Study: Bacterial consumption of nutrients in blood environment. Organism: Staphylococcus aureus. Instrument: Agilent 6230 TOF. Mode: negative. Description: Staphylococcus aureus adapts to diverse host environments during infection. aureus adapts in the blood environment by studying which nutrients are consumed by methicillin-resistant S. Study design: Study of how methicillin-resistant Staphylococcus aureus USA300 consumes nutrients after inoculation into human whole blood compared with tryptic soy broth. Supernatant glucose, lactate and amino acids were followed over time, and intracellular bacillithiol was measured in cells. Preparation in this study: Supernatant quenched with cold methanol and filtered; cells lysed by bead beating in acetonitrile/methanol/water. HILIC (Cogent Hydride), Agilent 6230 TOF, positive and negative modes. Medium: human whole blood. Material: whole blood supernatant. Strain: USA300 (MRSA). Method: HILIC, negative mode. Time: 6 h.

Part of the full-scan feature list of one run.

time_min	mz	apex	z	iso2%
11.75	119.035	4.8e5	-	-
11.75	299.168	1.1e5	1	-
11.75	307.150	9.3e4	-	-
11.75	213.084	9.2e4	-	-
11.75	216.058	6.0e4	-	-
11.77	281.072	5.4e5	1	-
11.77	212.964	1.9e5	-	-
11.80	186.973	3.6e4	1	-
11.82	173.103	5.8e4	1	-
11.82	241.089	4.2e4	1	-
11.85	270.955	6.7e4	-	-
11.85	272.951	6.3e4	-	-
11.85	202.968	4.2e4	-	-
11.85	218.959	3.9e4	1	54
11.87	254.960	7.2e4	1	-
11.89	313.184	1.4e5	1	-
11.89	204.966	7.2e4	-	-
11.90	230.074	1.8e5	-	-
11.90	145.096	7.0e4	1	-
11.92	248.960	1.0e6	1	-
11.94	233.028	6.9e5	1	-
11.94	140.985	1.4e5	1	-
11.95	142.981	4.2e5	1	-
11.95	80.975	3.7e5	1	32
11.95	208.972	9.4e4	1	-
11.97	210.968	5.7e5	1	-
11.97	182.030	4.0e4	-	-
11.99	61.989	5.6e5	-	-
11.99	134.865	7.2e4	-	-
11.99	132.952	4.7e4	-	-
12.00	197.962	4.0e5	1	1
12.00	129.975	1.6e5	-	-
12.00	146.967	1.3e5	-	-
12.00	132.867	6.8e4	-	-
12.00	311.167	4.0e4	-	-
12.00	159.977	3.6e4	-	-
12.02	170.943	6.9e4	-	-
12.02	119.946	4.0e4	-	-
12.04	982.989	1.4e5	1	4
12.09	160.841	9.9e4	1	86
12.15	288.935	9.5e4	1	-
12.19	172.830	2.5e5	1	-
12.19	418.892	4.4e4	1	21
12.24	168.835	2.2e5	-	-
12.35	170.832	3.3e5	1	-
12.37	304.912	1.5e5	-	-
12.37	174.827	1.2e5	-	-
12.39	134.872	7.4e4	-	-
12.39	434.870	6.1e4	1	8
12.40	180.861	2.0e5	1	66
12.40	178.863	1.6e5	-	-
12.40	136.870	8.9e4	1	66
12.40	184.856	5.2e4	-	-
12.45	372.900	4.0e4	1	-
12.57	174.955	4.3e5	-	-
12.57	178.973	4.6e4	1	-
12.64	206.968	6.3e4	-	-
12.75	180.972	4.7e5	1	-
12.75	154.973	4.0e5	-	-
12.75	256.947	7.1e4	1	-
12.79	152.977	7.7e4	-	-
12.80	230.955	3.1e5	1	17
12.80	214.960	2.7e5	1	12
12.80	188.960	1.3e5	-	-
12.80	280.937	1.0e5	1	78
12.80	128.973	7.3e4	-	-
12.80	238.943	5.8e4	-	-
12.80	290.941	5.7e4	-	-
12.80	240.953	5.2e4	1	-
12.82	264.942	2.1e5	1	34
12.97	160.841	5.6e4	1	87
13.02	274.946	4.7e4	-	-
13.04	222.951	5.2e4	-	-
13.04	298.936	5.1e4	-	-
15.27	182.030	4.1e4	-	-
16.18	96.961	1.1e5	-	-
16.28	155.004	3.8e4	-	-
16.87	155.004	3.6e4	-	-
19.48	154.975	7.0e4	-	-
